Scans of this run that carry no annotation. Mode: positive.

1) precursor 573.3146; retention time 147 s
120.0821(235), 121.0861(199), 250.0466(215), 263.1405(193), 266.1266(187), 295.1986(235), 314.1748(379), 314.6585(351), 350.1971(222), 573.3112(1000)

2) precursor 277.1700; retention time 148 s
84.0417(193), 86.0962(471), 130.0481(293), 183.1504(559), 197.1216(276), 211.1429(692), 212.1506(296), 227.0977(251), 244.1244(1000), 245.1317(286)

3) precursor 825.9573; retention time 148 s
83.0170(120), 263.1932(85), 267.9949(109), 337.9066(92), 358.8798(80), 359.9066(77), 469.9202(154), 632.2615(68), 693.9551(82), 825.9672(1000)

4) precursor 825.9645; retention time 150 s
102.1376(107), 185.9527(129), 245.8885(163), 248.8846(103), 254.9184(101), 449.9127(103), 543.9620(101), 581.9235(149), 661.9645(101), 825.9565(1000)

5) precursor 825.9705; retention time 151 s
245.8892(176), 246.8986(130), 263.9106(130), 355.2319(127), 469.9086(118), 471.9081(127), 598.2217(100), 627.3727(114), 657.9435(107), 825.9645(1000)

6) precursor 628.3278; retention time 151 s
237.1182(126), 243.1196(151), 257.1362(133), 326.1203(151), 347.1448(241), 415.1774(135), 415.2100(500), 425.2734(199), 463.9589(139), 628.3284(1000)

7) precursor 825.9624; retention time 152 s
238.9202(95), 243.8924(100), 246.8163(106), 247.8831(117), 356.8646(90), 371.9716(90), 417.2173(91), 449.9462(93), 693.9520(108), 825.9730(1000)

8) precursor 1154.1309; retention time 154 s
231.1782(30), 233.1240(106), 534.9958(33), 708.2468(35), 895.3553(35), 943.7944(37), 943.9030(36), 943.9958(1000), 945.0140(129), 980.2713(35)

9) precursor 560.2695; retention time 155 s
141.0511(129), 205.1064(109), 218.1329(83), 235.1154(79), 245.1135(394), 246.1062(151), 247.0670(106), 522.3110(87), 539.0245(100), 560.2775(1000)

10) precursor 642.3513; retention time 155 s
165.0937(151), 183.1528(156), 198.1240(258), 209.0907(169), 226.1218(287), 276.0430(159), 316.1358(206), 455.2150(161), 472.2473(1000), 624.3403(172)

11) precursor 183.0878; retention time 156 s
97.9574(738), 107.9462(1000), 131.9777(438), 141.9553(725), 159.9657(825), 168.0618(563)

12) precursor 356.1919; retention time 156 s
155.0679(89), 163.1394(92), 169.0159(74), 179.0567(94), 275.1524(65), 276.8647(58), 307.1156(87), 313.1941(44), 333.0695(103), 356.1955(1000)

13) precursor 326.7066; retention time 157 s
86.1009(125), 169.1311(178), 185.1628(168), 197.1302(117), 212.1126(138), 244.1250(1000), 285.2698(170), 306.9512(149), 307.2500(130), 310.2043(185)

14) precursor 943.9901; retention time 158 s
104.1085(100), 211.1358(80), 310.1309(86), 424.4895(96), 443.1635(94), 490.2317(100), 541.4904(120), 649.2957(80), 923.0052(94), 944.0024(1000)

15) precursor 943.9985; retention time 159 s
188.1065(90), 315.1706(97), 321.9338(81), 361.9909(94), 473.1736(87), 474.9167(73), 490.2163(76), 565.9457(73), 657.5743(92), 943.9954(1000)

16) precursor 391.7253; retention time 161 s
130.0545(194), 147.0759(268), 200.1411(1000), 211.1517(189), 228.1355(530), 229.1385(295), 248.1265(182), 308.1909(211), 312.1910(136), 327.3640(140)

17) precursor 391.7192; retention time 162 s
101.0732(111), 147.0753(515), 183.1135(203), 200.1383(1000), 201.1382(113), 211.1454(120), 228.1349(503), 229.1357(119), 248.1235(255), 309.1489(120)

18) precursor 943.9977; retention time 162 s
246.0973(80), 288.0955(95), 320.1241(102), 340.0861(93), 354.1134(139), 407.1709(97), 417.2137(93), 423.2297(99), 433.0658(106), 943.9916(1000)

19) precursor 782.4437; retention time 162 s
248.1243(263), 287.1795(188), 294.1733(184), 409.2451(198), 555.3161(1000), 556.2963(242), 556.3376(249), 557.3206(191), 746.2571(181), 782.4489(703)

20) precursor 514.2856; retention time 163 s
102.0436(153), 187.0747(161), 229.0977(271), 229.1514(1000), 230.1532(210), 258.1500(131), 267.1168(232), 280.0995(117), 329.2249(131), 512.2611(213)

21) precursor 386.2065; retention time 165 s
96.0754(206), 97.0881(171), 168.0869(181), 203.1023(229), 205.0939(219), 215.1464(194), 225.1228(190), 244.1461(184), 272.1664(168), 386.2079(1000)

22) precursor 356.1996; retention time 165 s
95.0484(610), 116.0699(467), 127.1250(467), 169.1637(581), 189.1474(619), 251.1371(514), 271.1429(781), 272.1226(467), 272.1484(1000), 325.2078(381)

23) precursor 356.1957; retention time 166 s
188.0627(348), 213.1263(296), 228.1371(539), 271.1395(1000), 273.7847(217), 276.1540(400), 279.0534(304)

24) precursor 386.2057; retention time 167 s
96.0816(127), 110.0684(89), 147.0665(84), 203.0989(84), 216.1533(137), 244.1546(203), 267.0728(89), 270.0467(162), 294.1417(99), 386.2071(1000)

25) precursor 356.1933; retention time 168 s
198.1171(198), 214.1534(435), 220.1385(643), 221.1423(554), 226.0619(426), 271.1409(1000), 296.1153(435)

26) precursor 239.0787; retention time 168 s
95.0827(115), 183.1090(121), 211.0894(118), 221.1241(34), 239.0784(1000)

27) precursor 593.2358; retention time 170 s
213.0645(707), 278.1420(493), 316.1608(1000), 347.1792(614), 362.1847(587), 367.1355(520), 390.2288(720), 417.1759(707), 567.7621(467), 567.9478(480)

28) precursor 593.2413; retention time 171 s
110.0720(637), 244.1300(615), 316.1280(703), 389.1372(582), 418.6998(857), 435.2510(692), 534.2209(659), 551.0502(736), 590.3173(1000), 591.3259(824)

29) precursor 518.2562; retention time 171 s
224.0744(543), 258.9594(486), 269.1038(476), 285.1321(467), 295.1577(714), 306.0921(1000), 342.6780(467), 353.2170(514), 373.1891(762), 419.1896(905)

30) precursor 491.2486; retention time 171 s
155.0759(422), 170.0633(284), 199.0853(328), 241.1719(228), 245.1263(1000), 247.1031(228), 344.1767(444), 377.1611(306), 408.0254(224), 441.2703(319)

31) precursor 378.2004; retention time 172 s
115.0470(224), 132.1024(282), 183.1505(318), 185.0870(168), 212.1019(919), 229.1514(1000), 250.1194(173), 266.1153(190), 316.1492(224), 356.1653(184)

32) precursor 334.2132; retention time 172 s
164.1090(269), 165.1067(224), 167.0638(447), 184.1181(189), 201.1165(1000), 209.1304(386), 229.1152(239), 229.1473(439), 244.1326(201), 325.6776(208)

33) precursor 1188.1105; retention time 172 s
246.0828(84), 267.0487(74), 267.1137(1000), 273.0851(87), 640.2338(79), 686.3876(79), 943.9838(688), 944.9838(171), 945.9995(105), 961.1050(94)

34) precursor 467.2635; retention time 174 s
147.0811(241), 239.1583(122), 241.1302(144), 245.1297(116), 249.1130(194), 268.1678(119), 295.1594(144), 382.2203(269), 383.2082(258), 467.2591(1000)

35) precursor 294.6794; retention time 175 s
110.0708(125), 116.0701(1000), 117.0570(141), 183.1488(125), 231.0920(80), 235.1414(105), 236.1515(96), 263.1509(287), 264.1560(162), 275.0580(109)

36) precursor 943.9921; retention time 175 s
186.1275(131), 211.1415(131), 479.1474(131), 624.3832(118), 637.1656(107), 651.4700(180), 653.2513(123), 698.4919(147), 789.9328(131), 943.9910(1000)

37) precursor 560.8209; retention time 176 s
147.0768(732), 170.0474(187), 181.0607(187), 227.1271(267), 248.1205(875), 340.1625(569), 408.2180(294), 453.2497(342), 555.3157(1000), 556.3132(292)

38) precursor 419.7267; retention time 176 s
155.0762(168), 183.1432(113), 212.1049(116), 213.0846(144), 217.1294(310), 224.1388(146), 230.1149(1000), 252.1302(170), 337.2190(303), 365.2206(188)

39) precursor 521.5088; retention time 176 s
223.0849(382), 227.9050(364), 233.1302(746), 263.1063(462), 263.1402(613), 302.1642(480), 360.1876(434), 408.1976(1000), 486.2647(324), 499.0464(410)

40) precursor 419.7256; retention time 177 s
155.0817(128), 213.0894(102), 217.1302(104), 230.1153(1000), 231.1143(145), 240.1667(110), 252.1349(121), 337.2202(158), 365.2166(265), 366.2173(102)

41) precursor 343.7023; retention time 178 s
112.0888(97), 116.0612(76), 139.1011(79), 186.1216(90), 214.1250(382), 215.1245(73), 229.1547(1000), 230.1597(154), 274.1457(76), 311.1787(167)

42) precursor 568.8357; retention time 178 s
198.1273(71), 200.1426(48), 213.0873(53), 226.1172(245), 228.1804(54), 230.1126(1000), 231.1151(127), 328.2293(43), 437.2041(62), 468.2390(88)

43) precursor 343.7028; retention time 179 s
169.1070(66), 197.1025(135), 198.1025(54), 214.1288(274), 229.1130(42), 229.1546(1000), 230.1555(277), 278.1550(43), 310.1916(51), 311.1835(63)

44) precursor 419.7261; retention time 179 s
155.0826(42), 183.1487(143), 217.1325(55), 230.1122(1000), 231.1181(94), 240.1659(41), 245.1282(41), 252.1282(42), 337.2244(38), 365.2219(112)

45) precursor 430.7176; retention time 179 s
173.1284(205), 216.1158(210), 217.1339(1000), 218.1378(216), 219.1468(196), 230.1110(312), 231.1121(199), 245.1248(335), 293.1225(193), 359.2053(503)

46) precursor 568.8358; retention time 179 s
180.0724(129), 200.1460(135), 226.0798(125), 228.1736(119), 230.1112(1000), 231.1148(292), 249.1289(148), 340.1633(121), 356.1422(138), 473.7716(165)

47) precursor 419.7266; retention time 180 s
183.1449(61), 217.1352(67), 230.1119(1000), 231.1125(139), 240.1679(68), 245.1310(94), 337.2225(143), 365.2203(138), 366.2264(79), 399.1940(81)

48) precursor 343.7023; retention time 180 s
112.0912(105), 155.0836(147), 169.1081(145), 197.1244(95), 200.0105(95), 214.1278(286), 216.1291(95), 229.1519(1000), 230.1524(383), 274.1599(135)

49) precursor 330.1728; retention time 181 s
118.0653(200), 118.0866(1000), 120.0802(263), 169.0996(176), 170.0885(206), 183.1109(275), 217.1341(355), 229.1224(203), 245.1211(152), 317.1715(181)

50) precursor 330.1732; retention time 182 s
102.0567(350), 118.0862(801), 120.0817(341), 169.0975(712), 227.1022(259), 228.0986(257), 245.1247(367), 298.1588(441), 316.1682(1000), 326.1648(309)

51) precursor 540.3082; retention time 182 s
167.1180(174), 199.1060(85), 200.1386(696), 215.1021(125), 215.1372(1000), 216.1381(178), 228.1313(547), 308.1980(158), 312.1876(112), 316.1819(197)

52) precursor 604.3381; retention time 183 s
147.0751(176), 174.1362(112), 226.1192(205), 248.1238(180), 340.1604(459), 341.1580(180), 409.2375(100), 453.2521(253), 555.3105(1000), 556.3142(397)

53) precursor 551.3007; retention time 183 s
115.9593(629), 155.1126(275), 200.1379(1000), 215.1126(281), 215.1408(432), 222.1218(364), 228.1335(923), 229.1566(250), 326.2091(741), 437.7276(367)

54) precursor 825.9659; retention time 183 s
175.9819(188), 201.1293(156), 245.8909(333), 275.9083(159), 337.1270(148), 355.9073(238), 493.2217(212), 583.9429(151), 723.6088(156), 825.9659(1000)

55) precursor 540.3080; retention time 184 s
183.1127(266), 200.1378(837), 215.1400(1000), 228.1352(244), 249.0041(124), 308.1987(248), 313.1493(126), 316.1897(156), 409.2515(118), 427.2658(113)

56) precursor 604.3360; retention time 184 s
226.1009(180), 248.1198(281), 264.1415(151), 323.1565(158), 340.1597(445), 400.1894(148), 409.2509(151), 453.2553(154), 555.3168(1000), 556.3265(160)

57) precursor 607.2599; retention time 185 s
147.0854(86), 226.1201(246), 248.1223(177), 340.1641(176), 357.1904(95), 440.2533(114), 541.2776(90), 555.3132(459), 556.3154(201), 607.2549(1000)

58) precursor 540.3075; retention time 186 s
200.1390(171), 201.1357(130), 215.1369(1000), 228.1267(188), 308.1873(98), 316.1784(194), 340.1684(74), 427.2708(168), 480.4795(83), 537.3145(79)

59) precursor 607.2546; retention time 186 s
185.1608(171), 212.1358(185), 215.1369(191), 228.0753(174), 340.1590(185), 394.2442(182), 475.2571(215), 555.3058(1000), 556.3186(174), 607.2484(629)

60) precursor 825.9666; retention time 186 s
181.1380(141), 199.0781(138), 396.9852(198), 460.1173(138), 467.9357(141), 484.2295(143), 693.9523(222), 789.9929(184), 822.0189(134), 825.9562(1000)

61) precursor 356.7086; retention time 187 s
125.0758(155), 181.0934(407), 183.1179(227), 202.1105(183), 224.1205(161), 229.1547(1000), 230.1613(167), 240.1448(574), 300.1717(151), 320.1727(148)

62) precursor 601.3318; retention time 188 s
183.1442(239), 205.1065(248), 211.1538(194), 215.1369(191), 244.1130(209), 277.1642(257), 284.1090(278), 300.1915(1000), 556.3484(194), 601.3292(561)

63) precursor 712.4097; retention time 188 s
181.0961(99), 229.1569(91), 270.1474(82), 282.1209(68), 400.2029(72), 437.2154(75), 439.2395(124), 599.3442(114), 662.2973(83), 712.4147(1000)

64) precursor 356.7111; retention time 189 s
165.1215(222), 180.0774(337), 183.1209(304), 183.1523(204), 197.1147(201), 223.1209(210), 229.1545(1000), 240.1477(307), 320.1674(185), 329.1563(192)

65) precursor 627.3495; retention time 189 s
135.8517(175), 199.1751(203), 217.1316(178), 229.1530(417), 235.0880(181), 286.1712(347), 344.1802(169), 357.2318(181), 383.2266(961), 627.3586(1000)

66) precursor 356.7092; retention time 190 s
120.0796(400), 153.0687(457), 181.0959(543), 195.1160(286), 229.1569(1000), 237.9059(464), 240.1496(507), 300.1605(322), 355.0416(257), 355.1142(336)

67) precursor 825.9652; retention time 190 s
239.1016(180), 245.9350(198), 247.1320(238), 249.0876(177), 333.9572(166), 337.8965(174), 428.2110(142), 531.2313(166), 581.9515(384), 825.9642(1000)

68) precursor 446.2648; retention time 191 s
183.1488(215), 195.1455(204), 226.1170(186), 229.1541(456), 243.1465(178), 308.1996(172), 326.2033(1000), 340.1544(276), 408.2277(199), 425.1682(172)

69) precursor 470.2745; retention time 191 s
217.0985(264), 217.1356(1000), 229.1552(229), 277.1238(185), 279.1789(678), 330.1417(260), 331.2232(189), 335.7455(163), 358.2282(229), 370.1065(216)

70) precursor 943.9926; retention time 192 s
269.0255(104), 323.0976(114), 341.1888(104), 528.0001(139), 540.2192(160), 552.2460(125), 569.2855(123), 584.2469(111), 940.9768(153), 944.0013(1000)

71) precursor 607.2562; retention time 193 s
166.0616(56), 178.1294(68), 311.0640(55), 322.1182(60), 411.0410(61), 417.1875(172), 474.2355(58), 604.3478(76), 605.3366(93), 607.2555(1000)

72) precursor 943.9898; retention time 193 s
217.1397(110), 264.0991(131), 270.1631(106), 517.2458(150), 552.2871(127), 574.2736(175), 625.6758(125), 630.2327(121), 765.3059(106), 943.9888(1000)

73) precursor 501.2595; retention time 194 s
173.1323(74), 213.0879(147), 230.1116(1000), 231.1136(159), 233.1277(43), 302.1490(43), 329.1918(41), 337.2211(75), 340.1621(45), 365.2123(38)

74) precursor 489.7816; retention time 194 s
173.1256(220), 181.0647(107), 201.1172(229), 226.1240(168), 229.1536(439), 326.2044(1000), 327.2097(143), 338.1794(105), 340.1612(164), 341.1598(118)

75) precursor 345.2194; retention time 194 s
110.0717(403), 183.1525(123), 206.1223(133), 223.1578(343), 229.1507(1000), 230.1574(227), 251.1506(691), 287.1538(155), 296.2460(129), 343.0941(121)

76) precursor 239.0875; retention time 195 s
179.0645(254), 180.1112(321), 239.0872(1000)

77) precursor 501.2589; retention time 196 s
116.0686(131), 173.1294(233), 183.1431(116), 213.0873(138), 215.1383(115), 230.0530(101), 230.1129(1000), 231.1172(155), 340.1612(117), 365.2024(105)

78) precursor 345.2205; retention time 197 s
110.0731(225), 114.0869(53), 147.1129(51), 166.0609(57), 215.1299(50), 223.1512(165), 229.1528(1000), 230.1573(192), 251.1488(823), 252.1455(59)

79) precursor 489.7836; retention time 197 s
173.1264(230), 180.1373(180), 201.1243(174), 226.1165(263), 229.1579(344), 243.1117(257), 326.2048(1000), 327.2117(214), 340.1570(226), 437.2143(168)

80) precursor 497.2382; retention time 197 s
116.0684(1000), 136.0737(172), 233.1287(260), 234.1294(172), 243.1219(153), 279.1282(328), 314.1011(189), 326.1848(150), 376.1793(178), 476.1984(155)

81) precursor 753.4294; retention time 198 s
215.1405(1000), 294.1821(170), 312.1605(217), 340.1547(179), 391.2326(204), 453.2440(184), 638.3690(198), 653.3131(209), 653.3609(582), 654.3598(244)

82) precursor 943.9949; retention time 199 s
244.0952(110), 283.0703(91), 298.1676(122), 320.1303(101), 378.1907(108), 400.1653(112), 417.2043(107), 474.2361(148), 768.7042(101), 943.9885(1000)

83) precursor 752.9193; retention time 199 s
215.1356(1000), 230.1208(281), 308.1973(382), 340.1599(878), 410.2454(367), 453.2446(567), 454.2333(267), 545.3049(278), 653.3548(963), 654.3635(292)

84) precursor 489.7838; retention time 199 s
117.0774(409), 173.1263(477), 178.1041(245), 226.1156(655), 230.1608(391), 326.2125(1000), 327.2043(732), 340.1679(286), 420.1882(255), 427.2690(359)

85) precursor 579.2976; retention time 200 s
167.0807(52), 207.1100(60), 211.1494(50), 229.1536(1000), 230.1550(64), 257.1229(54), 309.1435(83), 440.2459(159), 534.2099(97), 570.7702(74)

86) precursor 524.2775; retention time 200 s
171.1502(1000), 172.1510(279), 199.1396(637), 217.1284(206), 245.1250(259), 276.1323(198), 300.1768(227), 425.2101(491), 426.6952(235), 508.2486(224)

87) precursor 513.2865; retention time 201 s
171.1491(186), 195.1114(34), 199.1437(260), 217.1327(111), 233.1647(34), 245.1138(1000), 246.1188(105), 342.1824(120), 427.2640(37), 455.2661(73)

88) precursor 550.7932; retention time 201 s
183.1449(116), 213.0869(156), 230.1126(1000), 231.1130(131), 235.1417(134), 263.1389(106), 337.2246(163), 360.1907(65), 365.2149(145), 399.2041(81)

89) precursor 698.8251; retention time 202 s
189.0892(285), 217.0813(776), 229.1532(1000), 230.1581(243), 288.1171(172), 347.1667(189), 441.2473(215), 462.2247(307), 556.2128(172), 575.2916(204)

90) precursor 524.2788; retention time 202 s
147.0758(294), 155.9854(208), 171.1495(1000), 199.1442(403), 236.9659(195), 247.1108(229), 267.8884(264), 341.9475(255), 359.9583(208), 383.2094(407)

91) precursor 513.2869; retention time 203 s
120.0784(196), 171.1489(197), 199.1255(170), 199.1447(212), 245.1148(1000), 246.1185(248), 335.1618(109), 342.2037(123), 423.1411(127), 428.2725(138)

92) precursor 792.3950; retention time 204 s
227.1033(338), 229.1569(259), 245.1252(270), 286.1747(156), 326.1719(342), 383.2323(134), 390.1860(153), 548.2690(549), 790.4066(782), 792.3969(1000)

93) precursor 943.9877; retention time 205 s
111.0493(76), 160.0464(61), 235.0495(61), 350.9939(67), 400.0430(85), 417.1376(89), 458.1876(85), 474.2098(68), 820.1395(65), 943.9907(1000)

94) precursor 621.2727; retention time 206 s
229.9204(108), 274.9262(90), 294.0940(92), 331.9532(94), 393.9698(128), 455.9842(121), 475.9993(179), 540.0130(263), 558.0024(105), 621.2690(1000)

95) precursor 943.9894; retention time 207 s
205.1224(86), 213.1187(75), 323.1729(81), 445.2220(92), 466.1877(79), 523.3373(85), 628.3141(75), 632.2999(84), 901.9814(93), 943.9896(1000)

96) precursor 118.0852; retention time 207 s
117.0877(169), 118.0888(1000), 118.5562(38)

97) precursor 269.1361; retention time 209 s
114.0138(71), 269.1350(1000)

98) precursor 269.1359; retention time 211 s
95.0786(74), 113.0921(195), 197.1172(93), 225.1373(141), 228.1355(87), 251.2256(66), 253.1399(113), 267.1213(91), 269.1343(1000)

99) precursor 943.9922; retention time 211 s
389.1762(75), 411.2068(75), 562.2174(69), 619.6812(103), 621.3400(71), 685.1605(71), 686.0848(71), 721.3108(67), 902.0137(67), 943.9865(1000)

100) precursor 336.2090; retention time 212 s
120.0791(1000), 132.1001(627), 167.1197(231), 171.1493(669), 172.1491(174), 195.1123(380), 199.1414(324), 217.1346(203), 279.1691(231), 314.1787(228)

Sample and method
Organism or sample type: Staphylococcus aureus
Instrument: maXis
Study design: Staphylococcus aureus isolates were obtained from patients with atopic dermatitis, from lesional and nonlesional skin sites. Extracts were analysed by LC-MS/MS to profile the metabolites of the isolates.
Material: bacterial isolate extract
Clinical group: atopic dermatitis
Extract: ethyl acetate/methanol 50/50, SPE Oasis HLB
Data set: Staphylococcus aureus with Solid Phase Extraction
